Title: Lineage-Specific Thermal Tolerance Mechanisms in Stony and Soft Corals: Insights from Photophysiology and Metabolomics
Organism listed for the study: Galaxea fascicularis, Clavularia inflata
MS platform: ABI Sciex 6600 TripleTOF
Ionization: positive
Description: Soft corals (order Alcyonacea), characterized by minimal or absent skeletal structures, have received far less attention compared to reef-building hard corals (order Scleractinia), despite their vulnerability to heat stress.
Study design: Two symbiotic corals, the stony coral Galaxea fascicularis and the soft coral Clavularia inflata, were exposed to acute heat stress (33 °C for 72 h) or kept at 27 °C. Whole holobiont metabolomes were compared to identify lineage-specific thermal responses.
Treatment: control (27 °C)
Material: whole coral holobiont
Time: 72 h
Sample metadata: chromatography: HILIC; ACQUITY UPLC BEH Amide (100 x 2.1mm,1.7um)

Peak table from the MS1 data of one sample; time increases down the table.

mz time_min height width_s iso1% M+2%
692.855 6.18 1.4e7 5 11 -
740.778 6.18 1.4e7 5 9 -
650.845 6.18 1.3e7 5 17 5
976.667 6.18 1.2e7 7 12 -
708.887 6.18 1.2e7 5 20 -
711.757 6.18 1.1e7 7 - -
726.936 6.18 1.0e7 3 18 -
774.858 6.18 8.4e6 4 22 -
837.724 6.18 8.4e6 6 13 -
817.720 6.18 7.9e6 7 15 -
684.925 6.18 7.1e6 4 20 -
784.736 6.18 7.1e6 6 7 -
780.770 6.18 6.6e6 5 37 30
832.900 6.18 5.3e6 3 - -
856.861 6.18 4.8e6 3 - -
147.115 6.18 4.5e6 6 - -
499.828 6.18 4.3e6 5 - -
753.747 6.18 4.3e6 7 21 -
932.702 6.18 4.2e6 7 26 -
636.792 6.18 3.9e6 7 - -
923.684 6.18 3.7e6 7 - -
814.850 6.18 3.7e6 4 - -
707.790 6.18 3.6e6 3 - -
687.796 6.18 3.5e6 4 - -
1018.658 6.18 3.4e6 7 17 -
660.964 6.18 3.2e6 4 - -
472.997 6.18 3.2e6 3 - -
720.776 6.18 3.2e6 7 - -
901.702 6.18 3.1e6 7 - -
254.983 6.18 3.0e6 5 - -
597.011 6.18 3.0e6 3 - -
886.731 6.18 3.0e6 5 - -
880.822 6.18 2.6e6 3 - -
626.290 6.18 2.5e6 5 49 -
466.842 6.18 2.5e6 4 - -
784.977 6.18 2.4e6 3 - -
928.746 6.18 2.4e6 5 - -
659.277 6.18 2.4e6 5 - -
689.775 6.18 2.3e6 4 - -
818.223 6.18 2.2e6 7 52 -
1135.614 6.18 2.2e6 6 - -
728.797 6.18 2.2e6 4 - -
899.726 6.18 2.0e6 5 - -
540.830 6.18 2.0e6 3 - -
760.774 6.18 1.9e6 3 - -
964.686 6.18 1.8e6 5 - -
1007.667 6.18 1.8e6 4 - -
109.026 6.18 1.8e6 3 - -
824.759 6.18 1.8e6 7 - -
835.755 6.18 1.6e6 5 - -
931.704 6.18 1.5e6 3 - -
896.854 6.18 1.5e6 3 - -
1034.712 6.18 1.5e6 5 - -
941.719 6.18 1.2e6 9 - -
530.828 6.18 1.2e6 7 - -
1164.634 6.18 1.2e6 7 - -
879.719 6.18 1.1e6 6 - -
785.241 6.18 1.1e6 6 - -
1070.650 6.18 1.1e6 5 - -
1060.649 6.18 1.1e6 7 - -
961.730 6.18 1.0e6 5 - -
144.985 6.19 1.6e7 5 - -
602.923 6.19 1.6e7 5 16 -
634.814 6.19 1.4e7 6 7 4
515.007 6.19 1.3e7 3 14 -
620.972 6.19 1.2e7 3 16 -
674.806 6.19 1.1e7 6 15 10
716.816 6.19 1.1e7 5 11 -
578.961 6.19 1.0e7 3 13 -
750.897 6.19 9.6e6 5 19 -
732.848 6.19 8.9e6 5 22 -
572.806 6.19 8.1e6 6 10 -
822.782 6.19 7.0e6 5 - -
756.808 6.19 6.8e6 5 22 -
848.720 6.19 6.5e6 6 24 -
859.711 6.19 6.3e6 5 - -
795.739 6.19 6.2e6 7 14 -
806.729 6.19 5.6e6 6 - -
702.975 6.19 5.6e6 3 19 -
890.704 6.19 5.4e6 7 17 -
790.889 6.19 5.0e6 4 - -
646.794 6.19 4.9e6 3 - -
1082.632 6.19 4.7e6 7 - -
666.791 6.19 4.7e6 5 27 -
742.756 6.19 4.5e6 7 - -
808.938 6.19 4.3e6 3 - -
798.819 6.19 4.3e6 5 - -
593.809 6.19 4.1e6 5 - -
752.757 6.19 4.1e6 3 - -
719.773 6.19 4.0e6 5 - -
766.928 6.19 3.5e6 3 - -
858.721 6.19 3.3e6 3 - -
862.772 6.19 3.3e6 4 - -
866.729 6.19 3.1e6 6 - -
838.811 6.19 3.1e6 3 - -
519.824 6.19 3.0e6 4 - -
912.693 6.19 3.0e6 7 - -
815.748 6.19 2.9e6 7 - -
606.294 6.19 2.9e6 5 52 -
390.994 6.19 2.9e6 4 - -
965.676 6.19 2.7e6 7 - -
712.258 6.19 2.5e6 6 49 -
952.706 6.19 2.4e6 3 49 -
911.704 6.19 2.4e6 4 - -
553.814 6.19 2.2e6 7 - -
1102.628 6.19 2.1e6 7 - -
904.783 6.19 2.1e6 3 - -
1058.671 6.19 2.0e6 5 - -
168.099 6.19 2.0e6 4 - -
581.831 6.19 1.9e6 3 - -
872.892 6.19 1.9e6 3 - -
914.903 6.19 1.9e6 3 - -
762.766 6.19 1.9e6 6 - -
1017.667 6.19 1.8e6 6 - -
921.712 6.19 1.7e6 7 - -
938.864 6.19 1.7e6 3 - -
252.928 6.19 1.7e6 7 - -
871.204 6.19 1.6e6 6 132 -
906.763 6.19 1.6e6 5 - -
583.811 6.19 1.6e6 5 - -
994.702 6.19 1.6e6 5 - -
890.942 6.19 1.6e6 3 - -
900.714 6.19 1.5e6 5 - -
769.798 6.19 1.5e6 3 - -
992.697 6.19 1.5e6 4 - -
908.744 6.19 1.4e6 5 - -
1038.668 6.19 1.4e6 5 - -
877.746 6.19 1.4e6 6 - -
860.212 6.19 1.3e6 6 - -
1005.691 6.19 1.3e6 5 - -
796.240 6.19 1.3e6 6 66 -
789.794 6.19 1.3e6 3 - -
709.783 6.19 1.2e6 7 - -
1144.632 6.19 1.2e6 7 - -
878.720 6.19 1.2e6 4 - -
889.745 6.19 1.2e6 7 - -
573.309 6.19 1.1e6 4 70 -
278.944 6.19 1.1e6 5 - -
1113.632 6.19 1.0e6 5 - -
731.753 6.20 8.5e6 6 - -
594.802 6.20 5.0e6 6 - -
943.687 6.20 5.0e6 7 26 -
77.969 6.20 3.8e6 7 - -
864.750 6.20 2.4e6 5 - -
529.853 6.20 2.4e6 6 27 -
930.726 6.20 2.2e6 5 - -
793.763 6.20 1.9e6 5 - -
838.226 6.20 1.8e6 7 - -
614.811 6.20 1.7e6 5 - -
73.197 6.20 1.5e6 7 - -
1155.611 6.20 1.5e6 7 - -
985.683 6.20 1.4e6 7 - -
794.750 6.20 1.3e6 3 - -
742.966 6.20 1.3e6 3 - -
718.796 6.20 1.3e6 5 - -
354.895 6.20 1.2e6 9 - -
977.169 6.20 1.2e6 6 - -
891.206 6.20 1.2e6 7 77 -
944.190 6.20 1.1e6 7 114 -
1100.667 6.20 1.1e6 6 - -
128.956 6.21 8.7e6 4 - -
1029.649 6.21 3.9e6 7 23 -
128.960 6.21 2.6e6 4 - -
1049.646 6.21 2.5e6 8 - -
1188.595 6.21 2.2e6 7 - -
420.867 6.21 2.2e6 7 - -
804.730 6.21 2.1e6 7 73 -
235.921 6.21 1.9e6 8 - -
773.756 6.21 1.9e6 6 - -
1122.625 6.21 1.8e6 8 - -
844.723 6.21 1.7e6 6 - -
766.743 6.21 1.3e6 6 - -
329.007 6.22 3.7e6 40 22 -
344.984 6.22 2.6e6 11 - -
352.968 6.22 1.4e6 11 - -
100.076 6.24 1.0e7 3 - -
247.004 6.24 3.8e6 17 - -
124.087 6.24 2.2e6 5 - -
347.145 6.26 1.1e7 3 - -
176.128 6.26 9.7e6 6 7 -
132.102 6.26 8.7e6 3 - -
193.053 6.26 6.2e6 3 - -
274.126 6.26 5.5e6 4 - -
215.052 6.26 3.3e6 3 - -
180.979 6.26 1.1e6 12 - -
180.073 6.28 5.6e6 4 - -
114.091 6.28 5.4e6 82 - -
89.023 6.28 1.4e6 4 - -
232.168 6.29 8.1e6 4 - -
71.013 6.29 1.3e6 4 - -
126.077 6.30 5.5e6 7 - -
80.050 6.30 2.1e6 7 - -
220.118 6.31 7.4e6 6 10 -
174.124 6.31 5.2e6 43 - -
665.267 6.31 2.3e6 2 - -
245.150 6.31 1.1e6 7 - -
238.128 6.32 1.2e7 6 10 -
188.128 6.32 8.2e6 5 11 -
234.097 6.32 4.1e6 3 - -
200.128 6.32 1.8e6 4 - -
101.060 6.34 7.2e6 5 - -
125.082 6.34 2.7e6 9 - -
217.154 6.34 1.8e6 4 - -
280.092 6.36 1.5e7 4 8 -
131.034 6.36 9.5e6 3 - -
163.079 6.36 7.6e6 5 - -
84.044 6.36 5.1e6 3 - -
239.026 6.36 2.8e6 13 - -
246.116 6.36 2.8e6 21 - -
296.009 6.36 2.4e6 5 - -
296.066 6.36 2.4e6 4 - -
236.149 6.36 1.4e6 17 - -
221.019 6.36 1.3e6 5 - -
226.083 6.36 1.2e6 6 - -
401.973 6.36 1.1e6 5 - -
162.112 6.37 1.4e7 32 9 -
148.060 6.37 1.3e7 5 6 -
261.108 6.37 7.4e6 5 15 -
130.050 6.37 7.4e6 6 - -
286.151 6.37 6.2e6 3 16 -
144.102 6.37 5.7e6 53 8 -
122.071 6.37 5.5e6 7 - -
174.113 6.37 4.3e6 48 - -
214.006 6.37 4.1e6 5 - -
101.071 6.37 3.7e6 7 - -
158.118 6.37 3.1e6 46 - -
243.098 6.37 2.0e6 5 - -
214.143 6.37 1.8e6 7 - -
270.110 6.37 1.6e6 3 - -
253.999 6.37 1.5e6 5 - -
102.055 6.37 1.5e6 7 - -
235.093 6.37 1.2e6 6 - -
425.935 6.37 1.1e6 5 - -
116.107 6.37 1.1e6 13 - -
531.899 6.37 1.0e6 3 - -
124.087 6.38 3.0e6 7 - -
303.118 6.38 2.2e6 3 - -
319.970 6.38 1.2e6 5 - -
160.106 6.38 1.2e6 11 - -
359.963 6.38 1.2e6 5 - -
329.057 6.38 1.2e6 15 - -
347.145 6.39 1.6e7 3 12 3
679.282 6.39 3.9e6 3 42 -
108.056 6.39 3.4e6 7 - -
303.155 6.39 1.4e6 13 - -
229.119 6.39 1.2e6 5 - -
175.071 6.40 7.1e6 5 7 -
112.062 6.40 4.6e6 8 - -
190.108 6.40 3.0e6 17 - -
208.064 6.40 1.4e6 2 - -
262.128 6.41 4.7e6 3 - -
282.118 6.41 3.9e6 3 - -
192.132 6.41 3.3e6 29 - -
248.095 6.41 2.2e6 6 - -
187.071 6.41 2.1e6 5 - -
289.139 6.41 1.3e6 15 - -
270.156 6.42 3.4e6 6 - -
147.077 6.42 1.6e6 17 - -
189.123 6.42 1.3e6 4 - -
242.114 6.42 1.1e6 6 - -
276.144 6.43 1.3e7 3 17 -
184.058 6.43 5.1e6 11 - -
192.069 6.43 1.1e6 4 - -
118.086 6.44 6.7e6 9 - -
171.076 6.44 5.5e6 44 - -
192.114 6.44 4.6e6 26 - -
126.077 6.45 8.4e6 9 - -
190.144 6.45 1.4e6 31 - -
198.053 6.45 1.2e6 24 - -
341.168 6.45 1.0e6 17 - -
182.079 6.47 5.8e6 17 7 -
205.120 6.47 2.0e6 3 - -
100.076 6.48 8.7e6 7 - -
203.052 6.48 3.0e6 3 - -
148.097 6.48 3.0e6 44 - -
99.055 6.49 5.6e6 20 5 -
110.071 6.49 5.1e6 17 - -
112.062 6.49 4.3e6 5 - -
168.063 6.49 1.1e6 7 - -
160.105 6.50 1.2e6 9 - -
219.109 6.51 1.6e6 6 - -
175.119 6.51 1.1e6 7 - -
201.087 6.52 5.1e6 5 10 -
311.116 6.53 2.2e6 48 - -
132.077 6.53 1.6e6 26 - -
371.204 6.53 1.3e6 3 - -
160.090 6.53 1.1e6 26 - -
322.150 6.58 7.2e6 4 11 -
241.118 6.58 1.2e6 4 - -
261.144 6.59 1.1e7 3 10 -
100.076 6.59 7.8e6 11 - -
99.055 6.59 5.6e6 3 - -
273.145 6.60 2.1e6 3 - -
268.139 6.61 2.9e6 6 12 -
250.128 6.61 1.5e6 7 - -
665.267 6.62 5.0e6 3 - -
218.139 6.62 2.7e6 3 - -
549.219 6.62 1.3e6 19 - -
99.055 6.63 5.8e6 6 - -
679.282 6.63 3.7e6 16 - -
160.105 6.63 1.1e6 17 - -
96.056 6.64 5.6e6 27 - -
247.129 6.65 1.5e6 4 - -
158.092 6.66 4.6e6 11 9 -
216.134 6.66 1.1e6 7 - -
91.050 6.68 1.8e6 24 - -
232.166 6.68 1.4e6 3 - -
483.061 6.69 2.8e6 4 16 -
540.219 6.70 3.3e6 21 29 -
554.235 6.70 2.1e6 27 32 -
415.171 6.70 2.0e6 4 - -
383.145 6.70 1.7e6 3 - -
384.176 6.70 1.3e6 3 - -
429.187 6.70 1.2e6 8 - -
397.160 6.70 1.2e6 4 - -
126.077 6.72 9.1e6 17 - -
160.105 6.73 1.3e6 26 - -
306.932 6.74 1.0e6 3 - -
164.920 6.75 2.7e6 5 - -
100.076 6.76 1.1e7 6 - -
99.055 6.76 5.4e6 4 - -
82.065 6.76 2.8e6 54 - -
128.071 6.76 2.2e6 36 - -
347.145 6.76 1.6e6 8 - -
112.062 6.77 5.5e6 23 - -
382.837 6.77 2.4e6 4 - -
480.792 6.77 2.0e6 3 - -
502.772 6.77 1.5e6 3 - -
142.939 6.79 4.4e6 4 - -
202.997 6.79 2.7e6 5 - -
404.820 6.79 2.0e6 4 - -
218.975 6.79 1.6e6 5 - -
376.820 6.79 1.6e6 3 - -
401.869 6.79 1.5e6 3 - -
297.897 6.79 1.2e6 3 - -
281.920 6.79 1.2e6 3 - -
148.060 6.79 1.1e6 5 - -
378.853 6.79 1.1e6 3 - -
518.751 6.79 1.1e6 5 - -
426.801 6.80 1.7e6 3 - -
445.833 6.80 1.2e6 4 - -
284.870 6.81 1.0e7 7 - -
297.185 6.81 1.8e6 3 - -
666.270 6.81 1.7e6 12 - -
540.734 6.81 1.3e6 6 - -
546.752 6.82 2.9e6 6 - -
524.771 6.82 2.8e6 3 - -
808.624 6.82 1.4e6 5 - -
259.937 6.82 1.4e6 4 - -
303.902 6.83 4.6e6 5 11 11
764.662 6.83 2.3e6 3 - -
502.788 6.83 2.2e6 5 - -
786.646 6.83 2.1e6 4 - -
319.880 6.83 1.8e6 5 - -
497.832 6.83 1.5e6 3 - -
565.783 6.83 1.3e6 4 - -
321.913 6.83 1.3e6 5 - -
344.929 6.83 1.2e6 5 - -
759.710 6.83 1.1e6 3 - -
209.048 6.84 1.3e7 8 7 5
100.076 6.84 8.9e6 23 - -
236.113 6.84 5.5e6 8 9 -
389.203 6.84 1.1e6 3 - -
262.074 6.84 1.0e6 5 - -
306.852 6.86 2.7e6 13 - -
325.884 6.86 2.0e6 12 13 -
491.224 6.89 3.8e6 5 24 -
328.834 6.89 1.0e6 9 - -
126.077 6.90 9.2e6 7 - -
295.129 6.91 6.8e6 4 15 -
112.062 6.91 4.9e6 15 - -
264.090 6.92 4.3e6 4 14 -
128.954 6.95 1.6e6 57 - -
126.077 6.97 9.3e6 12 - -
99.055 6.99 5.7e6 24 - -
439.142 7.02 1.2e7 3 17 -
182.078 7.09 6.5e6 13 7 -
666.271 7.09 1.6e6 4 - -
123.055 7.12 1.5e6 106 - -
126.078 7.17 9.5e6 5 - -
329.007 7.20 2.0e6 75 - -
344.984 7.23 1.2e6 67 - -
126.078 7.25 9.2e6 7 - -
414.198 7.27 2.9e6 4 21 -
247.004 7.28 2.5e6 92 17 19
262.982 7.28 1.6e6 94 - -
126.077 7.36 9.0e6 3 - -
112.062 7.36 5.2e6 15 - -
126.078 7.46 8.8e6 6 - -
112.062 7.48 5.5e6 17 - -
247.096 7.53 2.1e6 4 23 -
160.100 7.73 1.4e6 5 - -
404.993 7.81 1.4e6 98 - -
112.062 7.86 5.1e6 12 - -
126.077 7.87 8.9e6 11 - -
112.062 8.03 4.7e6 10 - -
126.077 8.06 8.4e6 5 - -
98.975 8.06 1.9e6 180 - -
167.048 8.06 1.9e6 204 - -
166.051 8.06 1.3e6 178 17 -
